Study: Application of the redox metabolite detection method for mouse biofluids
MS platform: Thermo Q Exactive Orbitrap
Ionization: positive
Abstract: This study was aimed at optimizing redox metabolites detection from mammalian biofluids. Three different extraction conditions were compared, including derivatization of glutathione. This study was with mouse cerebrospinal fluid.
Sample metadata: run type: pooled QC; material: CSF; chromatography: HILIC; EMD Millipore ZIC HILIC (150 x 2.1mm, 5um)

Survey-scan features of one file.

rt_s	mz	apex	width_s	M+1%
884	209.165	1.9e4	11	-
884	312.227	1.8e4	15	-
884	152.118	1.7e4	11	-
884	164.107	1.3e4	9	-
886	125.038	3.9e4	80	-
886	217.107	2.7e4	70	-
886	218.895	2.5e4	193	-
886	100.039	2.1e4	8	-
886	422.865	2.1e4	15	-
886	187.097	2.0e4	17	-
886	154.948	1.8e4	15	-
887	468.389	2.9e4	123	-
887	408.272	2.8e4	125	-
887	476.321	2.5e4	45	-
887	322.909	2.2e4	18	-
887	154.123	2.0e4	29	-
887	129.066	1.9e4	20	-
887	207.017	1.8e4	23	-
887	304.299	1.8e4	17	-
887	170.129	1.6e4	30	-
887	376.059	1.6e4	11	-
889	394.352	3.0e4	73	-
889	177.113	2.1e4	71	-
889	156.113	2.1e4	23	-
889	621.438	1.9e4	9	-
889	155.982	1.6e4	24	-
890	304.936	1.7e4	6	-
890	422.337	1.6e4	23	-
890	154.097	1.6e4	12	-
892	140.107	2.3e4	74	-
892	213.185	1.7e4	30	-
892	418.893	1.6e4	14	-
893	223.169	1.8e4	17	-
893	291.253	1.8e4	14	-
893	235.154	1.7e4	21	-
893	168.113	1.5e4	18	-
893	152.082	1.3e4	11	-
895	612.181	2.8e4	157	-
895	154.990	2.6e4	69	-
895	195.138	1.7e4	15	-
